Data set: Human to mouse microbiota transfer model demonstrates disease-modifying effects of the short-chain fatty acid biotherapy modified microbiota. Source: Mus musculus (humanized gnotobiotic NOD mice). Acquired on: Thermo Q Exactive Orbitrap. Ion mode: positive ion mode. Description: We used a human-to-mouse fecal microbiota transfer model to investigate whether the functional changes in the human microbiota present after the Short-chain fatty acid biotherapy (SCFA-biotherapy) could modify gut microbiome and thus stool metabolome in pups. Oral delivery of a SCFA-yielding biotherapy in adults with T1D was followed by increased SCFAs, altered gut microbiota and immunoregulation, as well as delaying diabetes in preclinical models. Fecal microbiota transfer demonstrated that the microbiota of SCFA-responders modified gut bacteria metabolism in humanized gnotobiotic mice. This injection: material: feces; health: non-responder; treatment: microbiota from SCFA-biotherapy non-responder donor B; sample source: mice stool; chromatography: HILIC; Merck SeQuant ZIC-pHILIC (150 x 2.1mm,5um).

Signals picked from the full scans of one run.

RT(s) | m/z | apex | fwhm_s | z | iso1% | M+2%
462 | 273.098 | 5.3e7 | 10 | 1 | 14 | 3
462 | 203.140 | 4.6e7 | 8 | 1 | 9 | -
462 | 334.165 | 1.3e7 | 5 | 1 | 16 | -
462 | 211.134 | 1.1e7 | 6 | - | - | -
462 | 253.180 | 1.1e7 | 6 | 1 | 16 | -
462 | 377.193 | 1.0e7 | 10 | 1 | 22 | -
462 | 332.183 | 9.2e6 | 13 | 1 | 18 | -
462 | 193.123 | 7.1e6 | 5 | - | - | -
462 | 235.170 | 6.5e6 | 6 | - | - | -
462 | 218.093 | 6.2e6 | 6 | 1 | 20 | 25
463 | 658.199 | 6.3e6 | 22 | 1 | 31 | -
464 | 233.150 | 1.4e7 | 20 | - | - | -
464 | 142.098 | 6.1e6 | 11 | - | - | -
464 | 255.146 | 1.3e7 | 10 | 1 | 11 | -
464 | 238.119 | 6.7e6 | 9 | - | - | -
465 | 506.280 | 2.5e7 | 10 | 1 | 24 | 10
465 | 408.311 | 1.0e7 | 10 | 1 | 31 | -
465 | 222.088 | 6.7e6 | 11 | 1 | 12 | -
465 | 199.108 | 6.2e6 | 14 | - | - | -
466 | 116.071 | 2.5e7 | 9 | 1 | 6 | -
466 | 180.066 | 7.0e6 | 12 | - | - | -
467 | 244.119 | 1.2e7 | 19 | 1 | 13 | -
467 | 229.155 | 8.9e6 | 27 | - | - | -
468 | 140.082 | 7.7e6 | 12 | - | - | -
471 | 258.109 | 1.0e8 | 13 | 1 | 10 | -
471 | 224.104 | 1.0e7 | 12 | 1 | 10 | -
472 | 213.088 | 9.3e6 | 18 | - | - | -
473 | 450.161 | 4.0e7 | 17 | 1 | 21 | 5
473 | 151.062 | 5.8e6 | 11 | - | - | -
474 | 455.117 | 1.1e7 | 15 | - | - | -
476 | 124.040 | 3.4e8 | 16 | 1 | 6 | -
476 | 241.071 | 1.8e7 | 15 | 1 | 17 | -
476 | 253.119 | 8.0e6 | 25 | - | - | -
477 | 293.064 | 5.9e6 | 18 | - | - | -
477 | 236.103 | 5.5e6 | 21 | - | - | -
479 | 230.103 | 1.9e7 | 25 | - | - | -
481 | 202.108 | 5.5e6 | 27 | - | - | -
482 | 224.059 | 5.3e6 | 22 | - | - | -
483 | 325.139 | 6.2e6 | 23 | 1 | 17 | -
484 | 192.066 | 2.9e8 | 15 | 1 | 11 | -
484 | 146.060 | 1.0e8 | 15 | 1 | 9 | -
484 | 243.134 | 2.5e7 | 19 | - | - | -
484 | 214.048 | 2.2e7 | 15 | 1 | 12 | -
485 | 174.055 | 2.4e7 | 15 | 1 | 12 | -
485 | 186.124 | 1.9e7 | 14 | 1 | 12 | -
486 | 239.140 | 6.4e6 | 18 | - | - | -
487 | 212.104 | 2.3e7 | 46 | - | - | -
488 | 615.404 | 1.6e7 | 24 | 1 | 40 | -
490 | 189.124 | 2.5e7 | 51 | - | - | -
490 | 219.135 | 1.7e7 | 55 | - | - | -
490 | 186.077 | 9.4e6 | 19 | 1 | 11 | -
492 | 297.145 | 1.3e7 | 87 | - | - | -
492 | 185.093 | 7.0e6 | 15 | - | - | -
493 | 248.092 | 6.8e6 | 17 | 1 | 15 | -
493 | 204.087 | 5.4e6 | 15 | - | - | -
496 | 178.090 | 1.7e7 | 15 | 1 | 8 | 7
496 | 242.114 | 1.1e7 | 78 | - | - | -
496 | 113.071 | 6.7e6 | 11 | - | - | -
496 | 176.092 | 6.6e6 | 19 | - | - | -
496 | 198.077 | 5.5e6 | 19 | 1 | 11 | -
499 | 128.082 | 5.3e6 | 14 | - | - | -
500 | 206.082 | 6.2e6 | 15 | - | - | -
503 | 218.103 | 1.1e7 | 34 | 1 | 11 | -
504 | 260.161 | 1.2e7 | 56 | - | - | -
505 | 283.141 | 1.2e7 | 34 | - | - | -
505 | 351.177 | 5.3e6 | 41 | - | - | -
508 | 243.087 | 7.3e6 | 22 | - | - | -
512 | 192.089 | 2.1e7 | 16 | 1 | 9 | -
512 | 270.097 | 9.4e6 | 24 | 1 | 12 | -
513 | 234.099 | 6.4e6 | 18 | - | - | -
513 | 238.072 | 5.4e6 | 15 | 1 | 12 | -
513 | 328.139 | 1.7e7 | 23 | 1 | 18 | -
516 | 116.071 | 1.0e8 | 13 | 1 | 5 | -
516 | 375.193 | 1.0e7 | 17 | 1 | 23 | -
517 | 366.155 | 6.2e6 | 16 | - | - | -
517 | 250.119 | 5.2e6 | 19 | - | - | -
519 | 190.051 | 1.6e7 | 16 | - | - | -
520 | 248.114 | 5.7e6 | 34 | - | - | -
521 | 319.129 | 6.4e6 | 30 | 1 | 26 | -
522 | 220.082 | 6.3e6 | 12 | - | - | -
523 | 220.119 | 3.4e7 | 40 | 1 | 12 | -
524 | 286.141 | 2.9e7 | 54 | - | - | -
524 | 175.083 | 1.4e7 | 13 | - | - | -
524 | 204.124 | 1.2e7 | 42 | 1 | 12 | -
524 | 160.134 | 7.4e6 | 15 | - | - | -
525 | 229.119 | 2.4e7 | 21 | 1 | 11 | -
526 | 395.203 | 8.7e6 | 54 | 1 | 18 | -
528 | 256.118 | 5.7e6 | 61 | - | - | -
529 | 450.161 | 2.1e7 | 15 | 1 | 21 | 5
529 | 455.117 | 8.0e6 | 16 | - | - | -
529 | 172.097 | 7.9e6 | 27 | 1 | 10 | -
529 | 225.124 | 5.6e6 | 17 | - | - | -
533 | 222.116 | 4.3e7 | 15 | 1 | 10 | 4
533 | 272.113 | 2.4e7 | 23 | 1 | 14 | -
534 | 349.161 | 1.1e7 | 56 | - | - | -
534 | 254.103 | 8.6e6 | 27 | - | - | -
534 | 285.157 | 7.7e6 | 57 | - | - | -
535 | 257.113 | 7.3e6 | 17 | - | - | -
535 | 126.055 | 6.1e6 | 57 | - | - | -
540 | 130.159 | 6.9e6 | 40 | - | - | -
540 | 256.130 | 6.6e6 | 29 | 1 | 9 | -
541 | 196.098 | 5.7e6 | 33 | - | - | -
544 | 269.125 | 1.5e7 | 17 | - | - | -
545 | 230.049 | 1.7e7 | 19 | 1 | 10 | -
548 | 264.098 | 1.8e7 | 20 | 1 | 14 | -
548 | 308.198 | 6.9e6 | 25 | 1 | 21 | -
552 | 180.103 | 5.7e7 | 15 | 1 | 12 | -
553 | 231.085 | 5.5e6 | 24 | - | - | -
554 | 379.172 | 5.6e6 | 46 | 1 | 22 | -
554 | 171.077 | 1.6e8 | 18 | 1 | 8 | 1
554 | 228.086 | 1.1e7 | 38 | - | - | -
554 | 209.104 | 6.6e6 | 17 | - | - | -
555 | 150.113 | 1.6e7 | 17 | 1 | 8 | -
555 | 170.082 | 1.6e7 | 28 | - | - | -
555 | 616.188 | 1.4e7 | 63 | 1 | 32 | -
555 | 140.071 | 1.3e7 | 20 | - | - | -
556 | 322.144 | 7.1e6 | 17 | 1 | 13 | -
556 | 214.108 | 6.3e6 | 35 | - | - | -
557 | 238.119 | 1.1e7 | 20 | 1 | 12 | -
557 | 152.071 | 6.6e6 | 27 | 1 | 13 | -
558 | 215.103 | 6.6e7 | 26 | 1 | 10 | 1
558 | 188.092 | 4.2e7 | 22 | - | - | -
558 | 136.062 | 1.8e7 | 15 | 1 | 7 | -
558 | 271.129 | 7.8e6 | 21 | - | - | -
559 | 137.046 | 6.1e7 | 15 | 1 | 6 | -
559 | 253.094 | 5.8e6 | 28 | - | - | -
560 | 237.085 | 6.9e6 | 19 | - | - | -
561 | 240.098 | 1.3e7 | 21 | - | - | -
562 | 294.155 | 4.6e7 | 27 | - | - | -
562 | 208.065 | 1.2e7 | 50 | - | - | -
562 | 176.092 | 6.9e6 | 34 | 1 | 10 | -
564 | 373.234 | 6.7e6 | 71 | - | - | -
566 | 273.145 | 1.4e7 | 28 | 1 | 13 | -
566 | 146.082 | 8.9e6 | 16 | - | - | -
566 | 295.158 | 6.3e6 | 27 | - | - | -
570 | 225.124 | 5.9e6 | 16 | - | - | -
571 | 258.109 | 3.4e7 | 18 | - | - | -
572 | 146.118 | 2.8e7 | 19 | 1 | 8 | -
572 | 174.077 | 1.3e7 | 45 | - | - | -
573 | 229.155 | 7.9e6 | 16 | 1 | 13 | -
574 | 166.073 | 3.2e7 | 15 | 1 | 6 | -
574 | 325.152 | 5.6e6 | 33 | - | - | -
574 | 114.066 | 7.9e6 | 15 | - | - | -
574 | 281.150 | 6.5e6 | 16 | 1 | 15 | -
579 | 206.103 | 5.8e7 | 17 | 1 | 10 | 1
580 | 256.082 | 1.2e7 | 24 | 1 | 14 | -
580 | 200.104 | 9.0e6 | 22 | - | - | -
580 | 294.181 | 6.8e6 | 16 | 1 | 15 | -
581 | 144.066 | 5.9e6 | 76 | - | - | -
581 | 586.178 | 5.2e6 | 62 | - | - | -
582 | 246.145 | 6.5e6 | 36 | - | - | -
586 | 271.141 | 6.6e7 | 46 | 1 | 11 | -
587 | 174.113 | 9.6e6 | 17 | - | - | -
587 | 143.082 | 5.5e6 | 17 | - | - | -
588 | 190.108 | 1.8e7 | 43 | - | - | -
593 | 242.103 | 8.1e6 | 72 | - | - | -
593 | 158.093 | 7.7e6 | 24 | - | - | -
594 | 166.087 | 3.8e8 | 15 | 1 | 10 | 1
594 | 186.088 | 1.7e7 | 18 | 1 | 9 | -
594 | 176.114 | 1.7e7 | 15 | - | - | -
595 | 120.081 | 9.8e7 | 15 | 1 | 9 | -
595 | 217.119 | 6.9e6 | 25 | - | - | -
595 | 226.108 | 5.7e6 | 49 | 1 | 10 | -
599 | 233.150 | 2.2e7 | 14 | 1 | 12 | -
599 | 312.111 | 9.1e6 | 20 | 1 | 15 | -
599 | 270.109 | 5.8e6 | 20 | 1 | 13 | -
600 | 255.134 | 2.3e7 | 18 | 1 | 14 | -
600 | 369.166 | 2.1e7 | 15 | 1 | 18 | -
601 | 267.134 | 2.5e7 | 13 | 1 | 14 | 5
602 | 200.092 | 1.2e7 | 18 | 1 | 12 | -
602 | 237.124 | 9.1e6 | 15 | - | - | -
603 | 158.082 | 5.2e6 | 48 | - | - | -
603 | 209.012 | 6.5e6 | 15 | - | - | -
605 | 226.039 | 8.7e6 | 15 | - | - | -
605 | 296.135 | 5.4e6 | 63 | - | - | -
606 | 259.129 | 1.3e7 | 20 | 1 | 15 | -
610 | 307.133 | 6.7e6 | 13 | - | - | -
611 | 137.046 | 1.2e8 | 14 | 1 | 6 | -
614 | 112.051 | 5.8e7 | 15 | 1 | 6 | -
614 | 275.197 | 9.6e6 | 15 | 1 | 17 | -
615 | 228.098 | 2.8e7 | 16 | 1 | 12 | -
615 | 284.136 | 9.4e6 | 15 | 1 | 12 | -
616 | 198.088 | 9.9e6 | 30 | 1 | 9 | -
619 | 244.118 | 6.5e6 | 22 | - | - | -
620 | 230.114 | 1.8e7 | 49 | 1 | 14 | -
620 | 223.072 | 6.3e6 | 15 | 1 | 11 | 14
621 | 174.022 | 4.9e7 | 13 | 1 | 8 | 5
621 | 255.146 | 9.2e6 | 14 | - | - | -
623 | 115.087 | 6.1e6 | 13 | - | - | -
623 | 365.156 | 6.1e6 | 35 | - | - | -
624 | 86.096 | 7.3e6 | 5 | - | - | -
624 | 167.599 | 5.8e6 | 13 | 2 | 20 | -
625 | 160.074 | 1.5e7 | 12 | - | - | -
625 | 299.124 | 6.0e6 | 29 | - | - | -
626 | 319.139 | 7.2e6 | 11 | 1 | 12 | -
628 | 140.071 | 2.1e7 | 15 | 1 | 7 | -
628 | 86.096 | 1.1e7 | 4 | 1 | 9 | -
628 | 272.113 | 1.1e7 | 45 | - | - | -
628 | 204.067 | 8.7e6 | 35 | - | - | -
628 | 204.119 | 7.1e6 | 17 | - | - | -
629 | 162.113 | 5.6e6 | 22 | - | - | -
631 | 132.102 | 3.5e8 | 16 | 1 | 6 | -
631 | 280.140 | 3.7e7 | 23 | - | - | -
631 | 144.102 | 1.6e7 | 16 | - | - | -
631 | 86.096 | 1.4e7 | 6 | 1 | 7 | -
631 | 467.251 | 9.9e6 | 15 | - | - | -
631 | 130.050 | 7.7e6 | 36 | - | - | -
632 | 315.167 | 4.1e7 | 16 | 1 | 15 | -
632 | 342.199 | 8.0e6 | 12 | 1 | 13 | -
632 | 204.124 | 6.0e6 | 15 | - | - | -
632 | 156.066 | 5.7e6 | 159 | - | - | -
633 | 366.166 | 8.2e6 | 15 | 1 | 27 | -
633 | 204.103 | 6.4e6 | 30 | - | - | -
634 | 335.182 | 8.3e7 | 15 | 1 | 17 | 3
634 | 139.119 | 1.9e7 | 15 | - | - | -
634 | 204.087 | 1.1e9 | 35 | 1 | 10 | 1
634 | 254.114 | 2.4e7 | 17 | 1 | 11 | -
634 | 342.140 | 1.5e7 | 19 | 1 | 13 | -
635 | 186.077 | 1.1e8 | 31 | 1 | 10 | 1
635 | 429.149 | 2.5e7 | 30 | 1 | 21 | -
635 | 228.051 | 1.6e7 | 16 | - | - | -
635 | 262.129 | 8.7e6 | 38 | - | - | -
636 | 226.069 | 1.7e8 | 37 | 1 | 8 | 1
636 | 168.066 | 1.2e7 | 37 | 1 | 12 | -
636 | 204.114 | 5.9e6 | 8 | - | - | -
636 | 449.232 | 5.8e6 | 16 | - | - | -
637 | 234.099 | 1.2e7 | 28 | - | - | -
637 | 192.139 | 8.8e6 | 52 | - | - | -
637 | 213.078 | 6.9e6 | 20 | - | - | -
638 | 364.172 | 1.0e7 | 12 | 1 | 18 | -
638 | 189.087 | 6.6e6 | 32 | - | - | -
644 | 343.162 | 8.4e6 | 17 | 1 | 18 | -
644 | 367.150 | 1.2e7 | 23 | - | - | -
644 | 162.076 | 5.9e6 | 37 | - | - | -
645 | 182.082 | 2.8e7 | 12 | 1 | 10 | -
645 | 159.077 | 6.9e6 | 28 | - | - | -
645 | 217.098 | 5.4e6 | 17 | - | - | -
647 | 290.124 | 9.4e6 | 32 | - | - | -
648 | 162.055 | 1.2e8 | 15 | 1 | 10 | 1
648 | 190.050 | 3.2e7 | 15 | 1 | 12 | -
648 | 437.096 | 1.3e7 | 11 | 1 | 25 | -
649 | 208.061 | 6.2e8 | 15 | 1 | 12 | 1
649 | 230.043 | 8.0e7 | 15 | 1 | 12 | 1
649 | 368.147 | 8.1e6 | 15 | 1 | 16 | -
652 | 453.235 | 9.2e6 | 15 | - | - | -
653 | 137.046 | 8.1e7 | 15 | 1 | 6 | -
653 | 269.089 | 5.7e7 | 15 | 1 | 11 | -
653 | 130.087 | 4.8e7 | 16 | 1 | 7 | -
653 | 152.057 | 1.9e7 | 16 | 1 | 6 | -
653 | 339.155 | 1.3e7 | 24 | - | - | -
653 | 291.071 | 1.5e7 | 16 | 1 | 12 | -
653 | 274.140 | 1.2e7 | 22 | 1 | 15 | -
654 | 182.093 | 1.2e7 | 15 | - | - | -
656 | 307.141 | 1.6e7 | 16 | 1 | 9 | 7
656 | 218.103 | 1.0e7 | 43 | 1 | 11 | -
656 | 399.176 | 8.6e6 | 25 | - | - | -
656 | 198.077 | 7.6e6 | 60 | - | - | -
658 | 301.151 | 1.8e7 | 37 | 1 | 14 | -
659 | 288.108 | 1.3e7 | 29 | 1 | 14 | -
659 | 86.097 | 8.8e6 | 4 | - | - | -
660 | 243.123 | 5.2e6 | 15 | - | - | -
662 | 258.109 | 6.2e6 | 36 | - | - | -
662 | 375.192 | 5.3e6 | 19 | 1 | 27 | -
663 | 132.102 | 1.2e8 | 16 | 1 | 7 | -
663 | 139.119 | 1.1e7 | 16 | - | - | -
664 | 232.119 | 7.0e6 | 42 | - | - | -
665 | 174.124 | 5.6e6 | 15 | - | - | -
666 | 161.093 | 1.5e8 | 17 | 1 | 7 | 1
666 | 183.075 | 1.9e7 | 17 | - | - | -
666 | 303.155 | 7.8e6 | 17 | - | - | -
666 | 247.129 | 5.5e6 | 37 | 1 | 15 | -
667 | 173.093 | 6.6e6 | 17 | 1 | 11 | -
669 | 176.092 | 9.8e6 | 20 | - | - | -
670 | 139.051 | 3.4e7 | 21 | 1 | 8 | -
670 | 184.072 | 9.6e6 | 27 | - | - | -
671 | 118.087 | 1.4e8 | 21 | 1 | 5 | -
671 | 289.140 | 7.5e7 | 17 | 1 | 14 | 2
673 | 311.122 | 2.9e7 | 17 | 1 | 13 | -
674 | 256.130 | 5.6e6 | 16 | - | - | -
675 | 219.135 | 5.3e7 | 14 | 1 | 10 | 2
675 | 144.102 | 5.9e6 | 14 | - | - | -
676 | 128.071 | 1.1e7 | 26 | 1 | 9 | -
678 | 154.050 | 1.0e7 | 15 | 1 | 9 | -
678 | 201.074 | 6.0e6 | 16 | - | - | -
679 | 268.105 | 1.7e7 | 19 | - | - | -
679 | 160.061 | 1.1e7 | 20 | 1 | 7 | -
679 | 260.113 | 5.4e6 | 30 | - | - | -
682 | 133.032 | 1.8e7 | 15 | - | - | -
682 | 170.082 | 1.6e7 | 14 | 1 | 10 | -
683 | 150.059 | 9.8e7 | 15 | 1 | 6 | 5
683 | 156.073 | 6.5e6 | 13 | - | - | -
684 | 216.098 | 5.6e6 | 51 | - | - | -
686 | 174.113 | 3.5e7 | 16 | 1 | 8 | -
686 | 236.150 | 2.2e7 | 16 | 1 | 11 | -
686 | 302.136 | 8.7e6 | 29 | - | - | -
686 | 327.168 | 8.4e6 | 38 | 1 | 16 | -
691 | 217.069 | 8.4e6 | 31 | - | - | -
692 | 187.108 | 1.9e7 | 20 | 1 | 10 | -
692 | 174.077 | 6.5e6 | 15 | - | - | -
693 | 188.092 | 1.8e7 | 39 | 1 | 16 | -
694 | 186.113 | 8.1e6 | 17 | 1 | 13 | 22
695 | 205.098 | 2.3e7 | 17 | - | - | -
695 | 345.178 | 1.1e7 | 17 | - | - | -
695 | 218.129 | 9.2e6 | 17 | - | - | -
696 | 175.072 | 1.2e7 | 31 | 1 | 9 | -
697 | 290.124 | 1.1e7 | 20 | 1 | 14 | -
697 | 188.071 | 1.0e7 | 17 | - | - | -
698 | 258.182 | 4.0e7 | 14 | - | - | -
698 | 204.087 | 1.7e7 | 19 | - | - | -
698 | 130.050 | 1.2e7 | 16 | 1 | 5 | -
699 | 189.124 | 2.0e8 | 14 | 1 | 9 | -
699 | 204.135 | 1.5e7 | 18 | 1 | 10 | -
699 | 200.104 | 1.4e7 | 26 | 1 | 8 | -
699 | 244.080 | 1.2e7 | 17 | 1 | 9 | -
699 | 222.098 | 1.0e7 | 18 | - | - | -
700 | 162.113 | 2.7e7 | 14 | 1 | 8 | -
700 | 206.103 | 1.0e7 | 33 | 1 | 9 | -
700 | 155.054 | 5.5e6 | 14 | - | - | -
702 | 310.150 | 1.9e7 | 29 | - | - | -
703 | 224.113 | 5.7e6 | 19 | - | - | -
708 | 132.113 | 5.7e7 | 67 | - | - | -
708 | 184.061 | 4.9e7 | 21 | 1 | 8 | -
709 | 276.156 | 1.2e7 | 17 | - | - | -
709 | 341.207 | 1.1e7 | 16 | 1 | 18 | -
709 | 245.161 | 6.5e6 | 17 | 1 | 15 | -
710 | 260.125 | 6.3e6 | 39 | - | - | -
712 | 244.093 | 1.2e7 | 17 | 1 | 10 | -
712 | 184.072 | 8.3e6 | 30 | - | - | -
712 | 112.051 | 5.5e6 | 15 | - | - | -
716 | 344.133 | 6.0e6 | 26 | 1 | 20 | -
720 | 173.043 | 1.1e7 | 19 | 1 | 6 | -
720 | 274.093 | 3.7e7 | 49 | 1 | 13 | -
720 | 314.085 | 1.6e7 | 47 | 1 | 13 | -
721 | 230.103 | 6.0e6 | 16 | 1 | 9 | -
723 | 217.155 | 6.3e6 | 15 | 1 | 14 | -
723 | 211.072 | 6.3e6 | 16 | 1 | 11 | -
724 | 104.071 | 1.1e7 | 16 | 1 | 5 | -
724 | 242.103 | 8.3e6 | 18 | - | - | -
725 | 175.108 | 1.1e7 | 15 | 1 | 8 | -
726 | 170.093 | 1.4e7 | 16 | 1 | 9 | -
729 | 172.109 | 7.8e6 | 15 | 1 | 10 | -
730 | 278.124 | 2.4e7 | 23 | 1 | 13 | -
730 | 239.140 | 8.8e6 | 16 | - | - | -
732 | 130.087 | 4.5e7 | 15 | 1 | 7 | -
733 | 406.102 | 1.4e7 | 52 | 1 | 15 | 6
733 | 246.109 | 7.4e6 | 22 | 1 | 10 | -
733 | 411.057 | 5.2e6 | 46 | - | - | -
734 | 342.140 | 5.4e6 | 24 | 1 | 16 | -
735 | 335.161 | 5.4e6 | 15 | 1 | 19 | -
736 | 296.100 | 1.3e7 | 23 | - | - | -
738 | 261.145 | 8.9e6 | 82 | - | - | -
742 | 118.086 | 1.6e8 | 16 | 1 | 6 | -
742 | 124.100 | 9.8e6 | 15 | - | - | -
743 | 256.093 | 1.0e7 | 25 | - | - | -
743 | 193.090 | 6.5e6 | 28 | - | - | -
743 | 409.182 | 5.2e6 | 22 | - | - | -
745 | 208.119 | 6.1e6 | 26 | 1 | 11 | -
746 | 189.124 | 4.7e7 | 15 | 1 | 10 | -
747 | 202.072 | 1.7e7 | 16 | 1 | 8 | -
749 | 232.130 | 1.1e7 | 15 | 1 | 10 | -
750 | 182.093 | 2.3e7 | 20 | 1 | 10 | -
750 | 218.114 | 1.1e7 | 25 | - | - | -
751 | 230.114 | 8.5e7 | 18 | 1 | 9 | -
751 | 146.118 | 3.5e7 | 14 | 1 | 7 | -
751 | 190.108 | 2.4e7 | 47 | - | - | -
751 | 202.083 | 9.8e6 | 18 | 1 | 9 | -
755 | 116.058 | 5.5e6 | 6 | - | - | -
756 | 270.097 | 7.0e6 | 46 | 1 | 15 | -
758 | 116.062 | 8.8e6 | 7 | - | - | -
758 | 116.078 | 6.2e6 | 15 | - | - | -
759 | 162.113 | 4.0e7 | 15 | 1 | 7 | -
760 | 116.071 | 1.0e9 | 16 | 1 | 6 | -
760 | 122.085 | 3.4e7 | 15 | - | - | -
760 | 310.150 | 1.5e7 | 25 | 1 | 15 | -
760 | 332.076 | 8.7e6 | 16 | 1 | 15 | -
760 | 231.134 | 6.4e6 | 12 | - | - | -
760 | 472.281 | 5.9e6 | 43 | 1 | 35 | -
761 | 116.056 | 6.6e6 | 8 | - | - | -
762 | 170.093 | 1.6e7 | 18 | 1 | 10 | -
763 | 116.086 | 6.1e6 | 6 | - | - | -
764 | 361.172 | 2.0e7 | 25 | 1 | 16 | -
764 | 254.103 | 1.1e7 | 43 | - | - | -
764 | 275.124 | 7.5e6 | 67 | - | - | -
764 | 178.108 | 5.8e6 | 15 | - | - | -
764 | 322.188 | 5.5e6 | 23 | 1 | 20 | -
765 | 116.085 | 6.0e6 | 19 | - | - | -
766 | 158.093 | 7.5e6 | 15 | 1 | 10 | -
766 | 156.077 | 7.2e6 | 15 | 1 | 13 | -
767 | 288.204 | 2.0e7 | 22 | - | - | -
767 | 128.954 | 1.3e7 | 94 | - | - | -
768 | 256.082 | 7.7e7 | 15 | 1 | 12 | 2
768 | 174.077 | 2.1e7 | 29 | 1 | 10 | -
768 | 124.040 | 1.5e7 | 15 | 1 | 7 | -
769 | 220.118 | 1.3e7 | 33 | 1 | 13 | -
769 | 190.144 | 6.0e6 | 14 | - | - | -
770 | 160.098 | 1.3e7 | 18 | - | - | -
771 | 272.113 | 1.2e7 | 17 | - | - | -
771 | 198.088 | 5.7e6 | 22 | 1 | 15 | -
772 | 260.197 | 1.2e7 | 19 | 1 | 15 | -
772 | 206.103 | 6.3e6 | 35 | - | - | -
